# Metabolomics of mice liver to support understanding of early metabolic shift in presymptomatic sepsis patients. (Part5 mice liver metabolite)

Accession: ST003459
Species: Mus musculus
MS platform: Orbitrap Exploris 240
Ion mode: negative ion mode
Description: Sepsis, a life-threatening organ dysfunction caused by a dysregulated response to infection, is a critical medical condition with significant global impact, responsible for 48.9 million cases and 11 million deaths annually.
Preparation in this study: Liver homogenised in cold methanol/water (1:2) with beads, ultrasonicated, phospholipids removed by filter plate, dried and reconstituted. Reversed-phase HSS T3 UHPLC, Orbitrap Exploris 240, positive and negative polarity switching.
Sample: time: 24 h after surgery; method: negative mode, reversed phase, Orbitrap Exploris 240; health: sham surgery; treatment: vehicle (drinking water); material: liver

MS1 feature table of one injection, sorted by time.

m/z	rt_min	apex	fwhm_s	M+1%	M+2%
116.928	4.38	1.7e5	52	-	-
343.981	4.38	8.8e4	4	-	-
244.130	4.38	7.8e4	4	-	-
102.949	4.40	3.3e5	10	-	-
362.042	4.40	2.2e5	3	-	-
262.087	4.40	1.7e5	4	-	-
352.013	4.40	1.5e5	3	-	-
187.109	4.40	1.4e5	3	-	-
341.984	4.40	1.3e5	3	-	-
349.868	4.40	1.0e5	15	19	-
317.045	4.40	9.6e4	3	-	-
319.045	4.40	5.4e4	3	-	-
354.010	4.40	4.2e4	3	-	-
325.997	4.41	3.2e5	3	15	11
267.099	4.41	2.3e5	3	-	-
315.968	4.41	1.7e5	3	-	-
305.939	4.41	1.7e5	3	-	-
506.063	4.41	1.5e5	3	-	-
461.065	4.41	1.4e5	3	-	-
483.928	4.41	1.3e5	3	46	-
118.993	4.41	1.0e5	31	-	-
370.994	4.41	9.8e4	4	-	-
425.922	4.41	8.5e4	3	-	-
334.005	4.41	5.8e4	3	-	-
367.000	4.41	5.7e4	3	-	-
317.965	4.41	4.9e4	3	-	-
437.922	4.41	4.7e4	3	-	-
396.919	4.41	4.3e4	4	-	-
314.960	4.42	8.5e4	4	-	-
350.937	4.42	6.2e4	5	-	-
360.966	4.42	6.1e4	4	-	-
572.081	4.42	4.4e4	4	-	-
336.168	4.43	1.1e5	3	-	-
153.913	4.43	6.6e4	5	-	-
205.065	4.44	2.7e5	3	8	-
136.910	4.44	2.1e5	13	-	-
197.902	4.44	2.0e5	5	-	-
170.871	4.44	2.0e5	5	-	-
181.037	4.44	1.7e5	3	-	-
172.868	4.44	1.2e5	4	-	-
136.863	4.44	1.2e5	12	-	-
248.887	4.44	8.1e4	5	-	-
231.099	4.44	8.0e4	4	-	-
193.877	4.44	7.2e4	4	-	-
182.897	4.44	7.1e4	5	-	-
349.988	4.44	6.0e4	3	-	-
303.913	4.44	5.8e4	4	-	-
308.864	4.44	5.6e4	5	-	-
258.916	4.44	5.5e4	5	-	-
133.907	4.44	5.4e4	5	-	-
213.088	4.44	5.0e4	3	-	-
240.855	4.44	4.9e4	5	-	-
163.929	4.44	4.8e4	6	-	-
212.882	4.44	4.6e4	4	-	-
656.715	4.44	4.3e4	6	-	-
160.842	4.45	3.4e5	4	-	-
162.839	4.45	3.3e5	5	-	-
134.865	4.45	3.0e5	12	-	-
155.874	4.45	2.1e5	5	-	-
180.900	4.45	2.0e5	13	-	-
229.874	4.45	1.9e5	4	-	-
128.878	4.45	1.4e5	4	-	-
157.872	4.45	1.3e5	5	-	-
187.861	4.45	1.1e5	4	-	-
164.836	4.45	1.1e5	4	-	-
364.003	4.45	1.0e5	3	-	-
326.830	4.45	9.9e4	5	12	39
183.848	4.45	9.8e4	4	-	-
238.858	4.45	7.3e4	5	-	-
189.858	4.45	6.8e4	3	-	-
138.907	4.45	6.8e4	13	-	-
197.890	4.45	6.1e4	6	-	-
185.845	4.45	5.9e4	5	-	-
153.900	4.45	5.5e4	6	-	-
210.885	4.45	5.4e4	11	-	-
92.920	4.45	4.2e4	6	-	-
127.870	4.47	3.2e5	4	-	-
137.899	4.47	2.6e5	5	-	-
283.103	4.47	2.6e5	2	-	-
207.837	4.47	1.5e5	4	-	-
205.840	4.47	1.5e5	4	-	-
219.845	4.47	1.4e5	4	-	-
351.091	4.47	1.0e5	3	-	-
221.842	4.47	9.3e4	4	-	-
199.899	4.47	7.7e4	5	-	-
353.974	4.47	7.3e4	3	-	-
343.945	4.47	6.6e4	3	-	-
248.904	4.47	6.6e4	4	-	-
223.902	4.47	6.4e4	4	-	-
170.833	4.47	6.1e4	5	-	-
267.146	4.47	6.0e4	3	-	-
209.834	4.47	5.4e4	4	-	-
371.119	4.47	5.1e4	6	-	-
102.949	4.49	3.2e5	5	-	-
339.838	4.49	8.7e4	11	-	-
273.075	4.49	6.0e4	3	-	-
664.057	4.50	2.4e5	3	-	-
633.127	4.50	2.3e5	3	-	-
232.931	4.50	1.6e5	4	-	-
188.941	4.50	1.4e5	4	19	-
343.995	4.50	1.3e5	5	15	-
764.990	4.50	1.1e5	2	-	-
111.009	4.50	9.8e4	3	-	-
649.094	4.50	9.5e4	2	-	-
229.937	4.50	9.0e4	4	-	-
687.047	4.50	8.3e4	3	-	-
143.952	4.50	7.4e4	4	-	-
299.919	4.50	6.8e4	4	-	-
185.947	4.50	6.7e4	4	-	-
157.931	4.50	6.6e4	4	-	-
175.942	4.50	6.6e4	4	-	-
766.990	4.50	4.4e4	3	-	-
673.073	4.50	4.2e4	2	-	-
189.940	4.50	4.2e4	4	-	-
103.040	4.51	2.9e5	4	-	-
260.125	4.51	1.2e5	3	-	-
247.093	4.51	9.8e4	2	-	-
369.099	4.52	2.9e5	3	-	-
237.934	4.52	2.7e5	3	-	-
247.962	4.52	2.5e5	3	-	-
375.182	4.52	1.5e5	2	-	-
229.902	4.52	1.3e5	3	-	-
239.931	4.52	9.5e4	3	-	-
219.009	4.52	5.0e4	4	-	-
203.973	4.52	4.7e4	4	-	-
193.944	4.52	4.5e4	3	-	-
217.866	4.54	2.7e5	5	-	-
205.840	4.54	1.2e5	5	-	-
207.837	4.54	1.1e5	5	-	-
211.109	4.54	6.5e4	23	-	-
439.107	4.54	6.3e4	4	-	-
429.247	4.54	5.4e4	3	-	-
125.873	4.55	3.3e5	5	-	-
137.899	4.55	2.3e5	5	-	-
127.870	4.55	2.2e5	5	-	-
197.902	4.55	1.8e5	5	-	-
521.285	4.55	1.3e5	3	-	-
337.960	4.55	7.3e4	3	-	-
414.283	4.55	7.2e4	2	-	-
250.951	4.55	6.6e4	3	-	-
344.031	4.55	6.4e4	3	-	-
133.907	4.55	5.6e4	5	-	-
153.912	4.55	5.5e4	5	-	-
303.913	4.55	5.3e4	4	-	-
334.003	4.55	4.8e4	3	-	-
167.928	4.55	4.2e4	6	-	-
296.957	4.56	3.1e5	3	-	-
315.204	4.56	2.6e5	3	-	-
313.959	4.56	2.0e5	3	-	-
239.903	4.56	1.7e5	4	-	-
286.928	4.56	1.3e5	3	-	-
108.020	4.56	1.3e5	3	-	-
276.899	4.56	1.1e5	3	-	-
303.930	4.56	8.0e4	3	-	-
152.023	4.56	7.5e4	3	-	-
278.896	4.56	7.3e4	3	-	-
341.954	4.56	6.3e4	3	-	-
364.981	4.56	6.0e4	3	-	-
396.881	4.56	4.9e4	3	-	-
442.887	4.56	4.8e4	3	-	-
318.938	4.56	4.5e4	3	-	-
395.205	4.57	2.4e5	3	18	-
248.925	4.57	2.1e5	4	-	-
250.922	4.57	1.7e5	4	-	-
308.125	4.58	3.1e5	2	-	-
295.094	4.58	2.6e5	3	-	-
371.921	4.59	1.9e5	3	-	-
331.037	4.59	1.5e5	3	-	-
385.989	4.59	1.1e5	3	-	-
356.000	4.59	1.0e5	2	-	-
487.909	4.59	8.4e4	3	-	-
187.109	4.59	8.1e4	3	-	-
455.973	4.59	6.0e4	3	-	-
110.976	4.59	5.0e4	4	-	-
366.029	4.59	4.8e4	3	-	-
576.020	4.60	3.1e5	3	22	31
407.052	4.60	2.4e5	3	16	-
162.982	4.60	1.9e5	8	-	-
111.020	4.60	1.8e5	3	-	-
383.990	4.60	1.6e5	3	-	-
488.918	4.60	1.6e5	3	-	-
302.045	4.60	1.6e5	3	-	-
390.934	4.60	1.2e5	3	13	29
332.959	4.60	1.1e5	3	-	-
407.898	4.60	1.0e5	3	-	-
110.025	4.60	9.5e4	3	-	-
365.932	4.60	9.2e4	3	-	-
311.050	4.60	9.1e4	3	-	-
244.060	4.60	8.5e4	3	-	-
437.968	4.60	6.2e4	3	-	-
400.962	4.60	5.8e4	3	-	-
357.997	4.60	5.6e4	3	-	-
152.035	4.60	5.5e4	3	-	-
153.030	4.60	5.4e4	3	-	-
490.918	4.60	5.3e4	3	-	-
410.974	4.60	5.2e4	3	-	-
333.094	4.60	5.0e4	3	-	-
478.888	4.60	4.5e4	3	-	-
136.863	4.62	1.4e5	28	-	-
347.110	4.62	1.0e5	3	-	-
375.960	4.62	7.8e4	3	-	-
445.943	4.62	5.3e4	4	-	-
427.938	4.62	4.4e4	4	-	-
364.003	4.63	4.4e4	2	-	-
400.021	4.63	4.3e4	3	-	-
336.168	4.65	1.9e5	3	18	-
276.102	4.65	1.2e5	3	-	-
345.039	4.65	8.8e4	2	-	-
344.031	4.65	6.8e4	3	-	-
336.060	4.66	2.7e5	2	-	-
349.868	4.66	9.5e4	25	-	-
494.790	4.66	6.7e4	29	-	-
440.038	4.66	6.6e4	3	-	-
102.949	4.67	3.3e5	4	-	-
403.068	4.67	2.2e5	3	-	-
393.040	4.67	1.6e5	3	-	-
358.071	4.67	1.6e5	3	-	-
493.242	4.67	1.2e5	3	-	-
383.011	4.67	1.1e5	3	-	-
360.071	4.67	7.0e4	2	-	-
385.008	4.67	7.0e4	2	-	-
504.002	4.67	4.7e4	3	-	-
134.988	4.68	8.7e4	59	-	-
245.060	4.69	7.1e4	3	-	-
263.071	4.69	5.7e4	3	-	-
580.274	4.71	1.6e5	3	29	-
237.934	4.71	1.2e5	3	-	-
227.905	4.71	1.0e5	4	-	-
247.963	4.71	8.1e4	7	-	-
229.902	4.71	6.9e4	4	-	-
155.874	4.72	3.1e5	25	-	-
229.874	4.72	2.6e5	25	-	-
258.182	4.72	2.1e5	3	12	-
157.872	4.72	2.0e5	25	-	-
304.152	4.72	1.1e5	3	-	-
159.869	4.72	5.4e4	26	-	-
178.880	4.72	4.7e4	5	-	-
170.871	4.73	2.4e5	24	-	-
201.088	4.73	5.9e4	3	-	-
316.801	4.73	4.9e4	12	-	-
126.881	4.74	2.8e5	24	-	-
249.091	4.74	2.0e5	3	-	-
128.878	4.74	1.8e5	24	-	-
187.861	4.74	1.5e5	24	-	-
331.060	4.74	1.3e5	3	-	-
238.858	4.74	1.3e5	23	-	-
189.858	4.74	1.1e5	17	-	-
330.052	4.74	6.1e4	2	-	-
207.919	4.74	5.2e4	23	-	-
316.151	4.74	4.3e4	4	-	-
376.057	4.75	3.1e5	3	-	-
357.997	4.75	2.4e5	3	-	-
187.109	4.75	1.9e5	3	-	-
368.025	4.75	1.1e5	3	-	-
197.890	4.75	9.2e4	23	-	-
321.031	4.75	7.6e4	3	-	-
333.060	4.75	6.6e4	3	-	-
141.868	4.75	5.2e4	23	-	-
221.842	4.77	1.7e5	24	-	-
209.834	4.77	1.1e5	21	-	-
195.811	4.77	6.8e4	22	-	-
265.851	4.77	6.4e4	24	-	-
298.070	4.79	2.6e5	3	-	-
301.131	4.79	1.5e5	3	31	-
231.099	4.79	1.4e5	3	-	-
274.141	4.79	4.6e4	3	-	-
461.909	4.80	8.8e4	2	-	-
463.906	4.80	5.5e4	3	-	-
134.865	4.81	3.1e5	28	-	-
286.188	4.82	2.9e5	3	14	-
248.887	4.83	9.3e4	24	-	-
257.819	4.83	8.7e4	24	-	-
520.301	4.83	4.4e4	4	-	-
277.086	4.84	8.7e4	4	-	-
309.109	4.85	1.6e5	3	-	-
384.098	4.85	9.7e4	3	-	-
207.837	4.87	3.3e5	20	-	-
205.840	4.87	3.1e5	20	-	-
211.918	4.87	1.6e5	23	-	-
163.847	4.87	1.2e5	20	-	-
161.850	4.87	1.1e5	21	-	-
238.875	4.87	1.0e5	21	-	-
255.822	4.87	9.0e4	24	-	-
187.873	4.87	8.4e4	23	-	-
199.899	4.87	8.3e4	24	-	-
223.902	4.87	7.7e4	23	-	-
153.913	4.87	7.0e4	24	-	-
213.873	4.87	6.2e4	21	-	-
133.906	4.87	6.1e4	4	-	-
189.870	4.87	6.0e4	20	-	-
461.227	4.87	5.7e4	2	-	-
199.805	4.87	5.6e4	15	-	-
283.856	4.87	5.3e4	12	-	-
252.916	4.87	5.1e4	17	-	-
123.878	4.87	5.0e4	23	-	-
165.844	4.87	4.3e4	21	-	-
275.918	4.87	4.2e4	17	-	-
345.178	4.87	4.2e4	5	-	-
304.151	4.88	1.3e5	3	-	-
451.121	4.88	6.5e4	5	-	-
479.092	4.88	5.4e4	4	-	-
179.021	4.88	5.3e4	3	-	-
267.848	4.88	4.6e4	21	-	-
285.909	4.88	4.2e4	31	-	-
219.845	4.89	2.3e5	24	-	-
376.066	4.89	1.4e5	3	-	-
302.172	4.89	4.8e4	2	-	-
137.899	4.90	3.1e5	24	-	-
511.793	4.90	8.8e4	25	30	-
197.808	4.90	8.0e4	21	-	-
148.879	4.90	6.9e4	19	-	-
248.903	4.90	6.5e4	24	-	-
303.913	4.90	6.0e4	18	-	-
656.715	4.90	5.6e4	16	30	-
102.949	4.91	3.3e5	15	-	-
197.902	4.91	2.4e5	23	-	-
236.930	4.91	7.2e4	25	-	-
162.042	4.91	7.2e4	3	-	-
293.885	4.91	6.8e4	16	-	-
374.157	4.91	5.6e4	3	-	-
274.141	4.91	4.8e4	2	-	-
387.225	4.91	4.6e4	2	-	-
622.059	4.93	5.8e4	3	-	-
361.961	4.93	4.9e4	3	-	-
251.104	4.94	2.6e5	3	-	-
710.469	4.94	1.3e5	3	-	-
138.907	4.94	8.3e4	24	-	-
193.877	4.94	8.1e4	23	-	-
149.887	4.94	7.1e4	25	-	-
396.026	4.94	6.5e4	3	-	-
163.929	4.94	5.6e4	23	-	-
336.859	4.95	2.9e5	25	-	-
172.868	4.95	1.6e5	25	-	-
153.900	4.95	8.2e4	24	-	-
385.998	4.95	6.1e4	3	-	-
210.885	4.95	5.8e4	25	-	-
102.949	4.96	3.0e5	3	-	-
180.900	4.96	2.6e5	25	-	-
123.902	4.96	9.9e4	24	-	-
231.871	4.96	9.7e4	25	-	-
182.897	4.96	8.9e4	24	-	-
167.928	4.96	8.1e4	23	-	-
338.859	4.96	7.0e4	25	-	-
228.846	4.96	5.7e4	19	-	-
91.912	4.96	5.5e4	23	-	-
275.880	4.96	5.3e4	24	-	-
203.906	4.96	4.6e4	24	-	-
201.889	4.96	4.6e4	20	-	-
326.830	4.97	1.3e5	25	14	47
257.914	4.97	9.3e4	24	-	-
766.386	4.97	6.2e4	3	-	-
476.094	4.98	1.7e5	3	-	-
371.982	4.98	1.1e5	3	-	-
665.344	4.98	9.9e4	3	57	-
102.949	4.99	3.4e5	12	-	-
336.018	4.99	3.2e5	3	-	-
136.910	4.99	2.5e5	25	-	-
325.989	4.99	2.1e5	3	-	-
327.986	4.99	1.6e5	3	-	-
382.011	4.99	1.3e5	3	-	-
338.015	4.99	1.2e5	3	-	-
289.104	4.99	1.1e5	2	-	-
383.114	4.99	9.6e4	3	-	-
361.953	4.99	8.4e4	3	-	-
92.920	4.99	5.7e4	25	-	-
363.950	4.99	5.5e4	3	-	-
482.790	4.99	4.8e4	26	-	-
419.009	5.01	4.2e4	3	-	-
543.120	5.02	3.4e5	2	-	-
245.097	5.02	1.8e5	3	-	-
492.123	5.03	2.2e5	3	-	-
465.103	5.03	2.0e5	3	-	-
756.486	5.03	1.8e5	3	-	-
348.018	5.03	6.4e4	3	-	-
358.047	5.03	5.9e4	3	-	-
359.055	5.03	5.7e4	3	-	-
697.208	5.04	2.2e5	3	-	-
408.002	5.04	8.2e4	3	-	-
111.009	5.04	5.1e4	4	-	-
203.087	5.04	4.6e4	3	-	-
589.074	5.05	3.2e5	3	37	-
649.148	5.05	2.4e5	3	-	-
557.137	5.05	2.2e5	3	-	-
135.032	5.05	1.9e5	3	-	-
326.057	5.05	1.9e5	3	-	-
431.064	5.05	1.7e5	3	15	-
635.080	5.05	1.7e5	3	-	-
588.066	5.05	1.6e5	3	-	-
335.061	5.05	1.5e5	3	-	-
598.151	5.05	1.5e5	3	-	-
366.998	5.05	1.2e5	3	-	-
205.035	5.05	1.2e5	3	-	-
825.217	5.05	1.1e5	3	-	-
573.130	5.05	1.1e5	3	-	-
363.134	5.05	1.1e5	3	-	-
625.050	5.05	7.1e4	3	-	-
735.004	5.05	6.4e4	3	-	-
143.952	5.05	6.3e4	6	-	-
157.931	5.05	6.2e4	5	-	-
397.031	5.05	6.2e4	3	-	-
